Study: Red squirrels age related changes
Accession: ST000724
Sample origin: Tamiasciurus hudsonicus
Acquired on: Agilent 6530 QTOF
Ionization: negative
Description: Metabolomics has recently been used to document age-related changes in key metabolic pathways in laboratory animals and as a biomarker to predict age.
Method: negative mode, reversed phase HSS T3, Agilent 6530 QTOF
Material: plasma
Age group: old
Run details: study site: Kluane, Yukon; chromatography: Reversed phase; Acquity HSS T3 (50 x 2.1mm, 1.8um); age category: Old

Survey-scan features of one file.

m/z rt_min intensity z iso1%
410.130 1.84 2.1e3 - -
391.939 1.85 1.7e3 1 37
283.095 1.85 1.4e3 - -
387.022 1.86 9.1e3 1 16
282.084 1.86 5.5e3 - -
593.114 1.87 8.5e3 1 22
357.101 1.87 7.2e3 1 17
847.199 1.87 5.4e3 1 39
615.095 1.87 4.7e3 1 27
550.165 1.87 4.6e3 1 30
571.131 1.87 4.4e3 1 42
655.105 1.87 3.1e3 1 27
625.121 1.87 2.9e3 1 32
586.142 1.87 2.7e3 1 38
427.915 1.87 2.6e3 - -
803.235 1.87 2.6e3 1 50
677.088 1.87 2.1e3 - -
397.034 1.87 2.1e3 - -
818.247 1.87 2.1e3 1 37
841.193 1.87 1.5e3 - -
292.140 1.88 2.8e3 1 20
428.128 1.88 2.5e3 1 34
429.912 1.88 2.3e3 1 26
88.988 1.88 1.8e3 - -
182.046 1.88 1.8e3 - -
619.105 1.88 1.6e3 - -
327.030 1.89 4.4e3 - -
379.085 1.89 4.3e3 - -
403.050 1.90 2.7e3 - -
197.055 1.91 3.2e3 - -
393.017 1.91 1.3e3 - -
160.045 1.92 7.9e3 - -
129.019 1.92 3.6e3 - -
85.030 1.93 2.5e3 - -
228.033 1.93 1.5e3 - -
324.073 1.94 2.6e3 - -
164.944 1.95 2.9e3 - -
210.039 1.95 2.9e3 - -
262.000 1.95 1.6e3 - -
255.822 1.96 5.4e3 - -
257.819 1.96 4.7e3 - -
195.810 1.96 2.6e3 - -
213.889 1.96 1.8e3 - -
207.836 1.96 1.6e3 - -
215.884 1.96 1.6e3 - -
302.892 1.96 1.7e3 - -
304.894 1.96 1.7e3 - -
199.804 1.96 1.5e3 - -
197.807 1.97 3.2e3 - -
259.816 1.97 1.7e3 - -
269.087 1.97 1.3e3 - -
208.972 1.98 1.5e3 - -
144.066 2.01 1.7e3 - -
328.052 2.01 1.6e3 - -
160.060 2.02 2.6e3 - -
146.982 2.02 2.0e3 - -
180.973 2.02 1.3e3 - -
157.012 2.03 3.3e3 - -
173.079 2.03 1.3e3 - -
207.052 2.05 1.7e3 - -
293.873 2.11 1.4e3 - -
203.055 2.11 5.6e3 - -
199.022 2.11 2.7e3 - -
251.078 2.13 2.4e3 - -
188.993 2.13 1.7e3 - -
291.876 2.13 1.5e3 - -
145.051 2.14 6.5e3 1 12
143.048 2.14 1.4e3 - -
87.009 2.15 1.3e3 - -
157.015 2.16 2.4e3 - -
85.030 2.17 1.8e3 - -
147.066 2.18 5.8e3 - -
129.019 2.19 2.4e3 - -
200.010 2.20 2.1e3 - -
204.087 2.21 1.6e3 - -
167.034 2.21 2.6e3 - -
190.050 2.23 5.2e3 - -
275.065 2.23 3.0e3 - -
277.084 2.24 1.6e3 - -
133.050 2.25 1.8e3 - -
295.101 2.25 1.4e3 - -
253.066 2.28 1.7e3 - -
185.043 2.29 3.7e3 - -
71.051 2.29 1.5e3 - -
167.037 2.31 4.2e3 - -
227.053 2.35 1.4e3 - -
183.027 2.36 6.4e3 1 9
172.998 2.36 3.8e3 - -
283.069 2.36 2.7e3 - -
253.069 2.36 1.8e3 - -
328.069 2.36 1.7e3 - -
113.020 2.41 3.8e3 - -
164.941 2.41 1.8e3 - -
207.051 2.41 1.9e3 - -
190.928 2.41 1.5e3 - -
277.087 2.42 2.1e3 - -
140.986 2.43 2.5e3 - -
205.839 2.44 1.6e3 - -
178.977 2.45 1.5e3 - -
146.981 2.45 1.5e3 - -
174.956 2.46 3.7e3 - -
197.024 2.47 1.5e3 - -
292.138 2.49 3.9e3 - -
275.056 2.49 1.6e3 - -
310.001 2.49 1.5e3 - -
328.114 2.50 3.8e3 - -
326.107 2.50 1.4e3 - -
289.944 2.51 5.5e3 - -
188.092 2.51 3.1e3 - -
294.041 2.51 2.8e3 - -
215.098 2.51 2.4e3 - -
583.117 2.51 1.9e3 1 39
295.051 2.51 4.9e3 - -
344.134 2.51 4.5e3 - -
291.941 2.51 3.5e3 - -
216.980 2.51 2.7e3 - -
419.048 2.51 2.5e3 - -
445.120 2.51 2.4e3 - -
290.014 2.51 2.1e3 - -
324.914 2.51 1.9e3 - -
135.029 2.51 1.4e3 - -
173.046 2.51 1.4e3 - -
443.139 2.51 1.3e3 1 31
564.193 2.52 7.9e3 1 37
712.220 2.52 3.8e3 1 51
175.060 2.52 3.4e3 - -
422.155 2.52 2.9e3 - -
180.046 2.52 2.7e3 - -
663.264 2.52 1.4e3 1 50
409.090 2.52 1.3e3 - -
224.029 2.53 3.0e3 - -
245.113 2.53 2.8e3 - -
180.044 2.53 2.6e3 - -
257.078 2.53 2.5e3 - -
284.015 2.53 2.3e3 - -
144.174 2.53 2.2e3 - -
212.053 2.53 2.0e3 - -
303.077 2.53 1.9e3 - -
313.059 2.53 1.5e3 - -
288.940 2.53 1.4e3 - -
413.104 2.54 2.7e3 - -
147.048 2.56 3.7e3 - -
329.149 2.56 2.3e3 - -
429.076 2.56 1.6e3 - -
532.176 2.56 1.4e3 1 35
419.118 2.56 3.9e3 1 22
200.048 2.56 2.9e3 - -
202.036 2.56 1.8e3 - -
222.030 2.57 9.0e3 1 14
260.060 2.57 4.0e3 - -
109.029 2.57 2.9e3 - -
538.193 2.57 2.0e3 1 34
207.048 2.57 1.9e3 - -
326.911 2.57 1.7e3 - -
548.149 2.57 1.3e3 1 53
294.031 2.58 2.4e3 - -
304.115 2.58 2.2e3 - -
276.084 2.58 2.0e3 - -
237.065 2.59 1.9e3 - -
59.014 2.60 2.5e3 - -
331.127 2.60 2.4e3 - -
300.047 2.60 2.3e3 - -
367.122 2.62 2.0e3 1 14
212.054 2.63 4.2e3 - -
74.025 2.63 2.3e3 - -
129.019 2.64 2.1e3 - -
313.055 2.64 1.4e3 - -
199.021 2.67 1.7e3 - -
216.980 2.68 1.5e3 - -
190.984 2.70 2.6e3 - -
190.928 2.71 1.5e3 - -
257.819 2.72 2.4e3 - -
146.981 2.73 1.4e3 - -
430.155 2.76 1.9e3 1 23
207.837 2.77 1.4e3 - -
313.056 2.78 2.2e3 1 25
255.822 2.81 2.5e3 - -
176.038 2.81 2.4e3 - -
171.066 2.81 1.6e3 - -
277.059 2.83 9.0e3 1 13
287.088 2.83 8.1e3 1 13
241.082 2.84 3.2e3 - -
331.112 2.84 1.3e3 - -
164.938 2.85 1.7e3 - -
281.088 2.85 1.3e3 - -
180.972 2.86 1.4e3 - -
309.109 2.88 2.1e3 - -
162.838 2.89 8.7e3 - -
87.045 2.89 3.9e3 - -
291.015 2.89 3.2e3 - -
259.005 2.89 1.9e3 - -
223.028 2.90 4.5e3 - -
280.987 2.90 2.2e3 - -
160.842 2.91 9.2e3 - -
153.020 2.91 1.5e3 - -
164.835 2.91 2.8e3 - -
73.030 2.95 2.7e3 - -
326.125 2.95 1.3e3 - -
229.069 2.97 1.5e3 - -
152.035 2.98 1.4e3 - -
145.051 2.99 3.3e3 - -
174.956 3.00 4.4e3 - -
161.081 3.01 9.1e3 1 12
207.051 3.01 2.2e3 - -
279.108 3.01 1.5e3 - -
225.065 3.03 1.7e3 - -
156.066 3.04 5.0e3 - -
461.094 3.06 4.8e3 1 28
185.043 3.07 5.8e3 - -
175.013 3.07 2.8e3 - -
59.015 3.07 2.8e3 - -
247.006 3.07 1.5e3 - -
241.920 3.07 1.4e3 - -
197.025 3.07 1.3e3 - -
87.046 3.08 2.3e3 - -
130.087 3.08 2.1e3 - -
178.977 3.11 1.9e3 - -
140.986 3.17 2.7e3 - -
164.940 3.18 1.4e3 - -
149.024 3.21 1.5e3 - -
180.015 3.22 2.6e3 - -
164.935 3.23 1.3e3 - -
205.839 3.26 1.7e3 - -
180.973 3.27 1.5e3 - -
343.975 3.37 3.1e3 - -
344.047 3.37 1.3e3 - -
286.091 3.38 8.4e3 1 15
437.214 3.38 8.2e3 1 22
276.062 3.38 5.0e3 1 12
345.974 3.38 2.0e3 - -
459.197 3.38 2.0e3 - -
354.078 3.38 1.4e3 - -
313.058 3.42 2.3e3 - -
146.980 3.42 1.4e3 - -
207.051 3.44 2.0e3 - -
176.038 3.45 3.9e3 1 12
164.934 3.48 1.3e3 - -
174.957 3.50 5.1e3 - -
194.045 3.51 2.9e3 - -
164.932 3.51 1.3e3 - -
242.937 3.55 1.6e3 - -
229.070 3.56 1.3e3 - -
185.043 3.56 7.4e3 1 10
175.014 3.56 4.6e3 1 13
257.100 3.56 3.9e3 - -
247.014 3.56 1.4e3 - -
461.094 3.60 7.7e3 1 28
213.037 3.60 4.9e3 - -
343.067 3.60 2.7e3 - -
307.077 3.60 1.5e3 - -
205.007 3.60 1.4e3 - -
167.032 3.61 6.0e3 - -
285.095 3.61 5.5e3 1 18
203.009 3.61 4.0e3 - -
71.051 3.61 2.7e3 - -
335.073 3.61 2.0e3 - -
483.081 3.61 1.8e3 1 22
304.051 3.61 5.6e3 - -
343.125 3.61 4.7e3 1 18
313.089 3.61 3.9e3 1 23
393.105 3.61 3.5e3 - -
289.096 3.61 1.7e3 - -
237.044 3.63 3.2e3 - -
116.051 3.65 2.6e3 - -
499.063 3.65 1.4e3 - -
493.120 3.65 1.4e3 - -
303.071 3.66 2.6e3 - -
487.112 3.66 2.5e3 - -
665.181 3.66 2.4e3 1 45
264.043 3.66 1.6e3 - -
221.092 3.66 1.4e3 - -
83.051 3.66 4.6e3 - -
839.310 3.66 4.3e3 1 56
243.050 3.66 3.9e3 - -
181.027 3.66 3.0e3 - -
387.088 3.66 2.4e3 1 24
841.306 3.67 5.6e3 1 50
655.226 3.67 4.2e3 1 40
868.263 3.67 3.6e3 1 58
433.147 3.67 3.4e3 - -
649.208 3.67 3.1e3 1 44
101.060 3.67 2.9e3 - -
191.019 3.67 2.3e3 - -
127.040 3.67 2.3e3 - -
187.060 3.67 1.7e3 - -
579.182 3.67 1.6e3 - -
61.989 3.67 1.4e3 - -
328.069 3.68 3.4e3 - -
249.087 3.68 2.7e3 - -
204.211 3.68 2.2e3 - -
577.188 3.68 2.2e3 - -
497.069 3.68 1.4e3 - -
189.076 3.69 2.5e3 - -
248.060 3.69 2.2e3 - -
217.065 3.69 1.3e3 - -
489.110 3.70 2.1e3 1 28
135.030 3.70 1.7e3 - -
301.066 3.70 1.7e3 - -
299.072 3.71 3.7e3 - -
491.122 3.71 2.3e3 1 28
497.139 3.71 2.1e3 - -
322.007 3.71 1.9e3 - -
333.039 3.73 2.0e3 - -
339.058 3.73 1.9e3 - -
288.061 3.73 1.7e3 - -
253.062 3.74 4.2e3 - -
382.101 3.74 2.3e3 - -
131.070 3.76 1.5e3 - -
215.033 3.76 3.3e3 - -
375.180 3.77 3.6e3 1 21
365.134 3.81 1.4e3 - -
180.973 3.81 1.3e3 - -
129.055 3.87 1.3e3 - -
249.038 3.91 5.9e3 1 13
239.010 3.91 2.9e3 - -
217.029 3.91 1.7e3 - -
385.093 3.91 1.3e3 - -
363.109 3.92 1.5e3 - -
400.163 3.93 5.7e3 1 25
264.110 3.95 3.6e3 1 18
473.192 3.95 2.1e3 1 22
489.102 3.96 1.7e3 1 28
422.114 3.96 1.5e3 - -
198.989 3.96 2.9e3 - -
131.071 3.96 2.1e3 - -
203.002 3.98 4.5e3 - -
308.048 4.00 2.2e3 - -
162.838 4.02 8.7e3 - -
224.054 4.03 2.2e3 - -
164.835 4.06 3.1e3 - -
259.816 4.08 2.3e3 - -
255.822 4.09 5.3e3 - -
308.066 4.09 4.2e3 - -
383.031 4.09 1.7e3 - -
615.095 4.09 1.4e3 - -
365.002 4.09 1.4e3 - -
343.021 4.10 4.9e3 - -
257.819 4.10 4.9e3 - -
409.926 4.10 3.3e3 - -
375.033 4.10 2.9e3 - -
411.924 4.10 2.2e3 - -
321.041 4.10 2.2e3 - -
374.957 4.10 1.9e3 - -
445.902 4.10 1.3e3 - -
369.014 4.11 2.2e3 - -
345.018 4.11 1.9e3 - -
175.022 4.11 1.5e3 - -
195.810 4.11 1.4e3 - -
151.041 4.12 2.0e3 - -
158.081 4.12 1.4e3 - -
119.036 4.13 8.8e3 1 7
308.077 4.17 5.7e3 1 17
137.024 4.17 3.1e3 - -
186.055 4.21 1.5e3 - -
967.004 4.22 1.6e3 - -
197.023 4.22 1.5e3 - -
215.032 4.26 1.9e3 - -
258.992 4.29 3.5e3 - -
131.071 4.29 3.0e3 - -
222.077 4.32 7.3e3 1 11
327.026 4.33 1.9e3 - -
337.054 4.35 3.8e3 1 18
164.929 4.35 1.5e3 - -
102.956 4.36 1.3e3 - -
190.050 4.38 1.4e3 - -
275.078 4.41 3.8e3 1 17
187.055 4.43 1.9e3 - -
281.100 4.46 7.8e3 - -
187.014 4.46 6.3e3 1 10
256.929 4.46 1.8e3 - -
289.897 4.47 2.2e3 - -
275.087 4.47 2.0e3 - -
127.040 4.47 1.8e3 - -
291.894 4.47 1.7e3 - -
147.065 4.47 1.4e3 - -
145.044 4.47 2.2e3 - -
265.031 4.47 1.8e3 - -
254.928 4.48 2.6e3 - -
189.011 4.49 2.3e3 - -
282.125 4.50 1.6e3 - -
198.046 4.52 1.3e3 - -
205.839 4.59 2.3e3 - -
197.030 4.68 1.4e3 - -
234.080 4.70 1.6e3 - -
259.130 4.71 6.1e3 1 15
244.000 4.71 2.0e3 - -
131.071 4.72 6.3e3 1 9
234.078 4.72 1.6e3 1 20
175.097 4.73 5.7e3 1 7
180.973 4.76 1.6e3 - -
219.123 4.77 1.6e3 - -
138.056 4.77 3.5e3 - -
182.045 4.77 2.3e3 - -
205.050 4.78 1.5e3 - -
151.040 4.83 1.7e3 - -
158.082 4.85 5.7e3 1 10
254.928 4.85 2.9e3 - -
339.061 4.85 1.5e3 - -
265.031 4.86 1.7e3 - -
349.086 4.87 1.5e3 - -
